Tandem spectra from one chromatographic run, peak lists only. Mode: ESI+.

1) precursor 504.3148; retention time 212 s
m/e	120.0851	129.1059	136.0767	159.0927	160.0983	173.1279	183.1142	184.0737	184.1521	187.0872	197.1271	217.1288	223.1068	229.1212	229.1534	242.1474	263.1382	264.1425
Relative intensity	18	40	13	28	9	13	11	12	11	10	9	10	11	9	16	12	100	27

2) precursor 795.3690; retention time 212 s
m/e	173.0952	272.1465	300.1336	384.1894	435.1945	439.2280	463.1972	464.2016	497.2165	515.2271	518.2225	580.2783	581.2759	582.2802	678.3031	777.3539	793.4346	795.3655
Relative intensity	16	17	38	62	19	25	33	14	20	38	20	100	29	14	28	17	14	46

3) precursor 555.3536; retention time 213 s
m/e	86.0996	120.0838	129.1042	130.0894	147.1134	216.0927	218.1498	229.1533	258.1462	259.1477	277.1178	297.1526	325.1521	325.7179	331.2311	390.2364	496.3586	555.3549
Relative intensity	5	5	7	6	14	4	12	9	16	6	5	9	12	5	8	6	9	100

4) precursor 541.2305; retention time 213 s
m/e	102.0578	120.0829	129.1028	136.0769	150.0596	166.0878	185.1639	188.0713	199.1096	215.1425	229.1525	249.1236	251.1025	252.1050	263.1415	267.1327	277.1158	279.0965
Relative intensity	11	86	14	32	14	29	18	17	16	11	15	42	100	14	11	25	11	11

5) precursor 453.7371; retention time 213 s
m/e	86.1006	120.0826	129.1034	132.1048	167.0456	173.1299	183.1149	199.1775	200.1366	201.1237	202.0814	215.1389	229.1548	230.0780	234.1455	281.1146	417.2469	451.2251
Relative intensity	25	21	19	10	11	38	13	19	28	30	19	16	100	23	14	15	25	10

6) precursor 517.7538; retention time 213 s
m/e	129.1051	172.0724	183.1516	188.0709	201.1214	205.0985	211.1461	215.1425	222.1003	233.1506	235.1208	247.1266	263.1364	267.1118	276.1344	284.1908	285.1568	509.2486
Relative intensity	28	23	19	100	19	39	16	15	15	18	25	13	17	19	13	13	14	17

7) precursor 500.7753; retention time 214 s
m/e	86.0992	129.1038	159.0925	170.0625	173.1290	201.1254	215.1392	216.1432	254.1115	272.1232	298.1537	302.1700	315.1816	387.2039	400.2239	400.7235	486.2536	487.2716
Relative intensity	13	14	53	8	100	23	83	15	11	11	11	8	13	8	7	8	37	7

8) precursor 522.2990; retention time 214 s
m/e	120.0833	147.1158	166.0899	186.1196	199.1811	201.1241	205.0972	215.1398	217.0816	227.1753	229.1206	244.0925	245.0769	260.1079	263.1380	279.1699	425.1822	522.2978
Relative intensity	71	25	27	29	82	56	40	30	31	76	40	36	100	29	31	65	27	30

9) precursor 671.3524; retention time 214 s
m/e	129.1037	187.1444	199.1101	201.1213	217.0776	217.1513	227.1023	228.1037	229.1163	229.1516	249.1229	326.1708	327.1750	425.2346	441.1913	443.2484	444.2528	554.2790
Relative intensity	10	17	25	33	13	20	100	16	17	11	10	48	11	9	13	92	15	16

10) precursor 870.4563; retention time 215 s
m/e	215.1386	370.1676	380.1567	395.1983	398.1643	399.1680	497.2393	498.2410	512.2249	611.3084	622.2844	628.3272	629.3279	640.2905	721.3536	739.3571	740.3697	870.4565
Relative intensity	5	5	9	5	26	10	21	7	6	7	11	100	25	21	11	23	9	78

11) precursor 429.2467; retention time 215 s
m/e	86.0998	110.0722	120.0824	136.0784	173.1295	197.1294	199.1808	201.1244	209.1388	215.1390	229.1532	230.1604	231.1741	235.1099	237.1317	243.1374	400.1969	429.2514
Relative intensity	36	34	37	23	66	37	25	100	31	24	40	18	23	24	30	32	18	32

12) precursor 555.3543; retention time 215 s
m/e	86.1001	102.0569	120.0820	129.1052	130.0873	147.1151	218.1502	229.1551	258.1438	284.1240	295.1634	331.2309	343.2317	371.2272	390.2405	496.3598	497.3616	555.3547
Relative intensity	6	3	3	8	5	10	16	5	10	5	5	7	4	3	3	12	5	100

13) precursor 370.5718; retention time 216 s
m/e	86.0986	112.0897	129.1047	147.1144	155.0835	157.1090	183.1489	185.1298	187.0721	218.1480	225.1707	242.1977	253.1656	269.2027	270.1936	284.1242	355.2796	356.2831
Relative intensity	16	17	51	38	49	23	21	17	18	22	49	64	18	15	65	76	100	17

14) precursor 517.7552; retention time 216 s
m/e	146.0614	159.0936	171.1153	183.1497	188.0711	189.0772	205.0970	206.1017	211.1440	215.1385	229.1563	235.1163	241.0866	345.1667	363.1749	415.2317	492.2173	509.2461
Relative intensity	13	32	11	24	100	11	52	14	14	11	16	30	11	21	13	12	19	24

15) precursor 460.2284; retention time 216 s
m/e	120.0813	129.1070	130.0672	159.0951	173.1290	200.1412	201.1223	213.0894	215.1022	228.1411	229.1186	229.1545	230.1559	231.1712	233.1122	263.1388	269.1225	411.1854
Relative intensity	21	29	24	22	43	38	100	21	25	33	53	49	30	32	36	19	19	18

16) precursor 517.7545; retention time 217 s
m/e	86.0990	120.0806	129.0709	155.0834	159.0933	171.1124	183.1478	188.0724	201.1241	205.0970	211.1446	229.1554	235.1188	345.1637	359.1702	363.1726	492.2230	509.2450
Relative intensity	18	35	15	15	31	15	25	100	15	44	24	22	17	24	20	17	21	19

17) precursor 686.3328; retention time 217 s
m/e	215.1393	229.1546	244.0929	303.1324	327.1249	345.1396	386.1659	440.2162	458.2232	631.3198	674.3168	674.6583	679.8548	680.3254	680.6517	683.3161	684.3145	686.3341
Relative intensity	24	57	27	31	38	50	26	57	100	19	27	22	51	30	30	21	22	53

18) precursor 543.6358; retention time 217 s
m/e	86.1004	120.0835	129.1046	166.0875	186.1265	199.1837	226.1203	229.1514	249.1228	267.1349	268.1371	277.1166	299.2079	398.2758	498.2706	515.2219	537.9589	543.6367
Relative intensity	21	51	89	25	29	25	37	37	78	100	31	51	31	25	17	25	21	92

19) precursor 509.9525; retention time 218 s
m/e	86.1012	120.0818	129.1046	186.1232	201.1199	226.1189	229.1180	229.1536	230.0776	231.1069	246.1817	277.1175	279.1691	303.1989	387.1775	416.2808	476.9260	509.9524
Relative intensity	13	30	61	22	20	27	16	27	29	15	17	15	22	20	12	19	12	100

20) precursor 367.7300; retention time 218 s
m/e	86.1005	110.0729	120.0827	132.1048	157.1347	162.1017	166.0615	173.1258	181.1069	207.1205	209.1035	211.1462	235.1177	236.1211	237.1316	306.1537	307.1578	355.2776
Relative intensity	18	6	15	9	21	6	12	6	10	14	11	6	100	9	5	25	6	6

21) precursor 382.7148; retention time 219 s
m/e	84.0851	120.0832	129.1038	159.0930	184.1070	186.1230	187.1515	201.1233	208.1116	209.0984	226.1203	227.1349	243.1438	271.1539	297.1638	314.1978	356.2334	369.1511
Relative intensity	38	100	78	27	41	43	27	30	30	48	80	27	48	43	40	37	28	33

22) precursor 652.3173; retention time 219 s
m/e	120.0846	132.1040	136.0769	202.0802	285.1165	428.2477	598.6257	617.2974	629.3276	629.8356	630.3360	640.3045	640.6391	640.9733	646.3118	646.6460	646.9734	652.3135
Relative intensity	21	23	21	46	27	26	22	23	74	46	25	35	29	27	49	46	37	100

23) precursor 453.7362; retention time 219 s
m/e	86.0997	110.0752	120.0832	132.1066	136.0787	173.1281	185.0545	187.1434	202.0791	212.0646	229.1565	230.0775	278.1222	279.1567	343.1619	417.2445	421.2507	451.2262
Relative intensity	57	57	100	35	63	84	38	31	44	46	59	35	31	40	44	99	40	89

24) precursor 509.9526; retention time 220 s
m/e	120.0833	129.1047	136.0792	166.0890	186.1252	201.1285	203.1038	215.1387	226.1155	229.1151	229.1558	231.0981	247.0732	277.1138	279.1684	281.1128	303.2077	509.9499
Relative intensity	70	62	24	39	44	47	43	27	29	36	100	47	42	37	93	36	22	92

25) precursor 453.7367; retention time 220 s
m/e	86.0998	110.0787	120.0826	132.1040	173.1295	185.0579	201.1219	226.1187	226.1559	229.1549	230.0747	235.1164	271.1729	281.1121	417.2447	418.2431	451.2293	452.2304
Relative intensity	32	39	65	41	100	28	49	29	35	42	71	32	30	44	36	30	53	34

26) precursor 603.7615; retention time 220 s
m/e	120.0837	136.0756	205.0952	215.1421	229.1579	263.1390	272.1590	279.0954	343.1568	382.7030	425.2286	471.2428	479.2167	508.7719	509.2726	509.7710	600.8242	601.3436
Relative intensity	16	30	15	19	35	100	16	14	24	14	14	15	15	32	28	25	14	25

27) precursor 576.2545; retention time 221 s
m/e	86.1008	120.0835	129.0683	129.1050	159.0923	199.0730	205.1016	215.1391	216.0977	226.1185	229.1193	260.1968	391.1939	502.7703	567.2493	567.7385	568.7410	576.2515
Relative intensity	43	28	23	44	90	36	25	35	100	35	26	66	44	70	24	24	24	82

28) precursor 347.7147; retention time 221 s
m/e	86.1004	110.0743	120.0836	129.1039	136.0784	138.0678	178.1360	199.1125	223.1569	233.1464	242.1463	251.1497	252.1549	268.1783	299.1505	302.1672	334.1897	344.1699
Relative intensity	18	77	27	17	26	14	40	11	81	10	16	100	32	25	20	11	12	55

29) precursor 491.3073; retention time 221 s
m/e	86.1006	102.0595	120.0848	132.1049	155.0865	159.0927	200.1405	201.1255	203.1409	213.1635	229.1230	229.1561	243.1286	263.1391	265.1522	284.1227	383.2821	468.3607
Relative intensity	41	33	60	28	27	44	42	35	25	24	23	52	23	100	26	38	38	27

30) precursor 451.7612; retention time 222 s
m/e	86.0997	120.0828	129.1048	159.0925	173.1302	174.1316	184.0723	185.0586	201.1233	202.0820	229.1551	230.0762	249.1225	271.1754	288.2005	343.1628	401.2303	417.2450
Relative intensity	27	50	26	18	100	31	45	25	28	45	19	35	20	20	23	24	20	69

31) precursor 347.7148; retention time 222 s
m/e	86.1000	110.0746	120.0827	132.1043	136.0782	138.0671	157.1339	178.1342	203.1400	223.1561	224.1579	233.1382	242.1505	251.1495	252.1509	302.1574	344.1711	345.1772
Relative intensity	10	40	13	15	11	10	7	30	8	79	14	9	8	100	15	9	36	8

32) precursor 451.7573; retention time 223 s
m/e	86.1023	120.0840	173.1296	174.1337	184.0734	185.0569	201.1241	202.0832	230.0777	249.1229	280.1335	281.1104	288.2051	326.1347	343.1563	351.7034	401.2265	417.2421
Relative intensity	24	26	100	31	29	24	48	47	70	24	20	24	22	21	19	33	19	61

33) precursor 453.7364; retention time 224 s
m/e	120.0829	173.1313	184.0752	185.0572	201.1247	202.0827	229.1583	230.0779	249.1250	254.1617	269.1263	271.1740	281.1167	288.2039	298.1390	343.1596	417.2467	451.2278
Relative intensity	58	63	20	30	45	66	20	100	37	25	24	41	27	29	34	23	71	57

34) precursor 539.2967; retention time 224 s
m/e	86.0991	110.0731	120.0827	129.1051	132.1046	136.0780	197.1290	215.1396	216.1011	217.1352	221.0983	245.1871	263.1378	265.1226	293.1160	295.1625	467.2503	496.2554
Relative intensity	51	28	100	45	29	31	36	39	31	52	32	48	52	28	42	28	30	31

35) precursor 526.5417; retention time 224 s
m/e	86.0995	116.0721	120.0828	129.1048	143.0818	161.0918	189.0858	201.1266	215.1381	229.1181	229.1567	234.1287	260.1932	263.1379	285.1515	389.2339	506.2808	507.7761
Relative intensity	50	58	78	63	50	88	100	42	73	56	43	40	55	43	77	44	54	43

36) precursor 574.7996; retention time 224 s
m/e	120.0819	166.0868	201.1242	205.0953	229.1561	235.1059	273.1183	279.1663	349.7021	363.6905	406.2350	420.2280	421.7210	492.7557	502.7722	503.2756	503.7753	574.7933
Relative intensity	13	34	9	9	10	11	10	12	10	9	28	14	9	12	100	26	16	18

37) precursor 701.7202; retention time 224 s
m/e	120.0834	215.1413	229.1525	243.1363	271.1409	342.1420	384.2217	427.2104	431.2550	490.2581	513.2615	571.3149	683.3719	696.0599	698.3019	698.7147	699.9123	701.7181
Relative intensity	15	14	13	12	19	10	14	15	15	14	21	12	11	10	11	15	12	100

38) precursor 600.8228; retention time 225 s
m/e	116.0717	129.1018	132.1054	155.0816	201.1234	215.1368	229.1537	243.1331	297.1930	323.1677	333.6820	359.1711	382.2112	420.2225	438.2292	444.2556	472.2521	599.3074
Relative intensity	100	21	23	23	26	28	30	21	41	24	41	41	83	24	29	44	51	34

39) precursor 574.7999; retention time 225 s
m/e	120.0677	120.0835	166.0878	185.1273	215.1398	240.0977	279.1707	370.1689	406.2379	406.7389	420.2261	435.7157	478.2565	492.2585	502.7727	503.2721	503.7776	574.7971
Relative intensity	20	23	48	17	18	18	27	17	33	26	15	17	20	20	100	43	35	57

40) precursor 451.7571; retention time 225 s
m/e	120.0828	173.1296	175.1206	184.0731	185.0583	201.1247	202.0829	213.0524	230.0778	271.1752	277.1205	281.1147	288.2030	304.1600	343.1599	386.1683	416.1890	417.2442
Relative intensity	32	65	20	41	25	32	54	18	100	21	20	27	37	19	23	19	19	73

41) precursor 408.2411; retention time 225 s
m/e	86.0999	120.0824	136.0775	201.1178	217.1331	237.1328	254.1599	293.1628	316.1297	328.1349	351.6973	352.2030	367.2453	373.2323	374.2277	384.2005	401.2298	408.2422
Relative intensity	42	93	84	44	46	77	100	53	39	34	53	61	79	55	35	43	55	63

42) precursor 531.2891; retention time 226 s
m/e	120.0842	159.0938	187.1444	201.1244	205.0951	215.1388	216.1441	217.0835	229.1182	242.1452	245.1318	272.1684	286.1388	300.1583	318.1768	350.6869	362.2052	522.7679
Relative intensity	15	9	3	4	4	100	16	11	6	4	6	4	5	9	6	4	12	4

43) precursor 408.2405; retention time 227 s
m/e	86.1002	112.0884	120.0845	185.1038	211.1435	237.1343	242.1908	254.1620	263.1374	302.1707	326.1667	327.1890	352.2019	367.2425	384.1958	401.2253	402.2322	408.2427
Relative intensity	36	27	52	40	29	100	28	66	54	53	34	34	29	47	35	64	34	30

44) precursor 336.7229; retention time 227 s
m/e	86.1000	112.0914	120.0810	132.1039	154.0989	155.0803	157.1087	169.1104	197.1026	214.1295	233.1480	240.1714	282.1927	299.2179	300.2198	326.2283	327.2129	328.2206
Relative intensity	18	7	8	17	7	10	10	29	20	32	7	7	23	100	27	13	43	6

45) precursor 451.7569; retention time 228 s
m/e	86.0998	118.0900	173.1295	174.1317	185.1021	201.1240	202.0827	230.0773	237.1336	254.1606	293.1604	302.1694	351.6992	352.1995	373.2327	384.2033	401.2287	449.2422
Relative intensity	8	4	100	10	6	13	4	6	7	22	4	9	14	7	6	5	14	4

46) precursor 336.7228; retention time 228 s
m/e	86.1004	130.0669	132.1019	143.1186	155.0841	157.1097	169.1087	170.1147	186.1364	187.1481	197.1051	214.1280	231.1583	282.1910	299.2191	300.2244	326.2303	327.2121
Relative intensity	9	7	13	10	10	12	22	8	13	8	38	32	13	26	100	9	18	63

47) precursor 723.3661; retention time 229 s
m/e	120.0840	185.1663	213.1583	243.1336	607.8137	608.3152	652.6465	689.1089	689.7034	710.8609	717.3661	717.7194	720.3788	721.3281	721.4054	721.5829	721.8197	723.3630
Relative intensity	18	97	100	29	24	29	23	25	22	20	21	24	27	24	32	23	26	51

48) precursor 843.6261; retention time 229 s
m/e	229.1520	247.1059	367.2286	388.1063	459.2463	501.1828	502.1823	572.2173	573.2261	615.2747	643.2489	644.2551	712.8201	840.4631	840.7597	841.3894	841.4517	843.6255
Relative intensity	4	3	3	3	8	6	4	6	3	3	4	3	3	3	3	3	4	100

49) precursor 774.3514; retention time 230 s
m/e	88.0445	158.0468	229.1535	273.0713	326.1659	388.0940	389.0941	415.1830	455.1999	455.2253	473.1851	474.1915	501.1786	502.1836	542.3138	572.2219	573.2247	771.5021
Relative intensity	18	16	15	15	27	96	22	15	17	15	43	24	100	23	22	49	18	18

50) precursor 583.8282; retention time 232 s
m/e	118.0887	183.0798	189.1235	200.1034	229.1559	242.1527	317.1790	324.1426	325.1825	327.2024	413.2090	438.2334	453.2417	498.3007	524.2734	525.2834	526.2974	527.2981
Relative intensity	28	24	54	69	42	25	48	28	43	34	64	28	53	25	27	25	100	24

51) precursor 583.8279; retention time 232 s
m/e	118.0888	183.0751	189.1233	200.1037	212.1020	229.1539	296.1488	317.1820	324.1433	325.1859	413.2170	425.7398	453.2405	498.3004	524.2817	526.2933	527.3004	581.3234
Relative intensity	57	46	75	97	65	100	35	36	61	72	58	34	55	41	45	66	41	33

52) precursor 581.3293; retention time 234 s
m/e	129.1036	159.0927	186.1198	187.1444	226.1177	229.1587	233.1485	243.1433	299.2101	398.2736	517.3328	537.6270	537.9656	548.2803	556.7801	557.2885	575.9886	581.3270
Relative intensity	21	7	9	9	13	9	27	11	7	9	9	9	10	11	16	16	13	100

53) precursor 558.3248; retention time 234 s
m/e	120.0844	201.1230	215.1375	217.1372	223.1070	231.1734	243.1346	251.1032	280.1669	298.1753	314.1528	332.1587	380.1420	415.2541	417.2518	427.2376	445.2453	497.2330
Relative intensity	35	100	69	39	44	31	42	30	33	34	61	67	22	72	24	32	26	25

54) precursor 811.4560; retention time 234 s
m/e	120.0842	127.0904	155.0792	252.1397	323.2080	339.1646	351.2025	387.2052	438.2381	510.2775	526.2825	549.2652	567.2746	572.2653	594.3060	680.3564	681.3661	811.4618
Relative intensity	13	11	15	13	20	10	13	11	21	14	13	12	19	11	11	43	10	100

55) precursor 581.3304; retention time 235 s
m/e	120.0831	129.1073	159.0916	186.1272	187.1450	227.1753	233.1532	299.2032	398.2762	499.3225	511.3585	515.2190	517.3346	531.6200	548.2791	575.6545	579.7525	581.3277
Relative intensity	5	7	5	7	5	6	17	6	8	5	6	5	10	6	5	8	16	100

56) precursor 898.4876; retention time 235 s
m/e	215.1366	339.1735	438.2246	439.2381	468.2651	525.2811	527.2616	636.2916	654.3094	655.3077	749.3859	754.4306	755.4417	767.3876	768.3961	843.3765	880.4753	898.4907
Relative intensity	11	7	23	9	7	12	7	24	29	9	10	34	9	34	14	8	7	100

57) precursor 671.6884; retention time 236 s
m/e	120.0825	130.0655	136.0771	159.0941	263.1381	264.1389	318.1275	323.1643	408.1616	431.2152	457.2661	544.2975	585.3000	666.3018	669.1021	669.3019	669.4973	669.7031
Relative intensity	18	6	9	6	100	18	9	10	7	12	11	8	6	8	6	16	13	9

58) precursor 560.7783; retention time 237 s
m/e	215.1421	223.1105	224.1123	231.1705	251.1038	269.1236	287.1366	332.1584	380.1443	381.1414	398.1657	427.2355	445.2510	480.2133	493.2245	497.2363	498.2265	559.2710
Relative intensity	17	92	27	55	100	21	39	42	94	33	72	30	17	17	31	24	19	25

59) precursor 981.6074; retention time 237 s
m/e	244.1264	435.2201	539.2459	672.2778	744.4026	746.3947	754.4346	821.3622	843.3706	844.1054	844.4003	852.1111	861.1363	861.3865	861.6819	922.0141	978.5452	981.6108
Relative intensity	7	6	9	5	6	6	6	6	6	9	6	5	12	7	5	6	6	100

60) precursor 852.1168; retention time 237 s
m/e	261.1607	473.2404	538.2335	611.9558	651.2843	684.3306	807.9959	815.9094	840.1246	843.1461	843.6108	848.1328	848.1899	848.4355	849.1065	850.1358	850.4102	852.1123
Relative intensity	9	11	11	10	10	10	19	10	11	10	16	18	9	13	9	9	10	100

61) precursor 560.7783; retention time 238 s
m/e	120.0826	132.1031	136.0774	201.1240	213.0883	223.1074	231.1711	251.1027	270.1093	287.1367	288.1361	370.1745	380.1450	381.1518	398.1671	480.2057	493.2276	497.2318
Relative intensity	16	33	18	20	18	92	21	74	19	35	17	14	100	14	87	20	21	30

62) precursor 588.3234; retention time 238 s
m/e	120.0833	199.1804	227.1744	229.1577	231.0990	233.1649	234.1683	261.1591	262.1638	343.1546	344.1432	344.1788	460.2525	504.2434	515.7897	573.3293	574.3358	588.3245
Relative intensity	42	20	18	14	20	100	22	65	13	16	14	29	29	14	19	35	13	18

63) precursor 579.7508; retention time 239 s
m/e	86.0995	129.1040	136.0754	159.0957	175.0899	243.1332	263.1399	390.1860	464.6657	473.6681	500.2056	500.7086	514.2004	523.2104	523.7137	536.7379	576.3516	579.7484
Relative intensity	11	5	6	8	10	5	9	6	14	6	6	10	7	20	9	5	8	100

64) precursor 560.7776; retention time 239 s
m/e	132.1036	186.0870	213.0867	223.1078	224.1092	231.1695	251.1030	252.1037	270.1080	287.1348	370.1711	380.1445	381.1474	398.1671	399.1703	493.2295	497.2353	498.2342
Relative intensity	27	10	14	100	17	31	70	9	13	32	15	90	21	62	13	25	29	10

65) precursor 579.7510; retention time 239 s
m/e	120.0825	136.0793	166.0857	201.1189	323.1247	424.7453	450.6733	464.6696	465.1732	473.6831	500.7093	514.2020	523.2082	523.7071	524.2177	576.3545	576.8675	579.7505
Relative intensity	6	6	5	4	4	5	12	18	5	8	6	6	27	7	7	4	13	100

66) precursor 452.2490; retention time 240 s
m/e	120.0839	132.1061	136.0778	173.1303	174.1330	201.1273	205.1221	212.1414	229.1530	230.0784	238.1183	245.1313	255.1431	302.1712	343.1617	359.2122	402.2127	449.2378
Relative intensity	14	13	14	100	13	15	13	13	35	16	12	14	52	26	18	20	22	20

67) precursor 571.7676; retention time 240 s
m/e	120.0831	129.1035	159.0916	201.1209	215.1387	223.1080	224.1105	229.1553	243.1376	251.1053	330.1639	380.1418	381.1470	398.1591	438.2350	456.6848	493.2242	571.7613
Relative intensity	27	19	20	26	19	100	18	60	22	52	21	70	15	22	16	17	20	29

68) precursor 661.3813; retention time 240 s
m/e	101.0740	143.1194	167.0833	171.1138	185.0939	201.1250	215.1404	216.1423	231.1698	248.1378	280.1644	298.1750	299.1692	300.1722	362.2067	415.2519	418.2441	446.2394
Relative intensity	28	18	13	28	20	9	61	10	15	11	20	13	100	10	25	45	16	27

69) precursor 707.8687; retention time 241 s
m/e	171.1156	231.1709	413.2379	414.2406	415.2525	416.2574	562.3180	576.2999	583.7832	584.2868	592.7890	635.3314	640.3163	640.8288	649.3285	705.3426	706.3439	707.8698
Relative intensity	30	42	68	32	100	27	34	72	27	31	25	30	32	25	20	26	27	66

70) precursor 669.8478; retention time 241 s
m/e	120.0836	136.0774	166.0877	197.1663	214.1198	227.1055	263.1362	264.1441	313.1542	324.1581	382.8713	539.2447	541.2961	585.3053	656.3968	660.8276	667.3741	669.8410
Relative intensity	29	14	26	14	11	13	100	21	29	16	11	20	12	29	15	14	20	28

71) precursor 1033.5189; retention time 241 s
m/e	201.1286	326.1867	356.2172	628.3246	629.3240	741.4014	803.3600	804.3666	804.4263	861.3577	885.3970	902.4224	902.5444	903.4248	942.4904	967.4037	1015.5020	1033.5316
Relative intensity	8	9	9	43	20	15	13	8	11	9	11	14	9	11	8	8	10	100

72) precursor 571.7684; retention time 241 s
m/e	120.0811	129.1043	173.1276	201.1238	215.1376	223.1052	224.1091	229.1175	229.1535	243.1354	245.1847	251.1005	330.1653	443.2446	497.2641	497.5992	497.9404	569.3616
Relative intensity	17	44	25	100	18	26	15	22	41	17	25	19	53	26	36	25	15	16

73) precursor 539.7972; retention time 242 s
m/e	129.1045	201.1238	212.1022	242.1510	263.1409	264.1436	297.1538	298.1547	299.1637	325.1485	325.1857	326.1597	342.2086	425.2419	438.2377	453.2439	454.2455	524.2838
Relative intensity	36	12	51	13	66	14	100	14	20	85	49	12	15	21	20	36	12	30

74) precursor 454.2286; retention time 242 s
m/e	86.1009	114.0631	120.0832	132.1030	183.1505	197.1315	199.1768	202.0882	227.1755	229.1570	230.0766	230.1598	272.1621	277.1189	298.1371	343.1617	344.1652	427.1855
Relative intensity	25	15	25	55	11	19	17	12	27	100	70	14	12	23	12	88	24	15

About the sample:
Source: Homo sapiens
Mass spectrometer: maXis
Preparation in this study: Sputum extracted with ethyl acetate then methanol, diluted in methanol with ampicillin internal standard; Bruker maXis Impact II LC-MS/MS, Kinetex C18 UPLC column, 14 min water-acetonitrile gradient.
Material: sputum
Extract: ethyl acetate and methanol
Method: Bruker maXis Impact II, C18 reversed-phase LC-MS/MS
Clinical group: cystic fibrosis
Project: Longitudinal CF Sputum Samples
Tags: Cystic Fibrosis
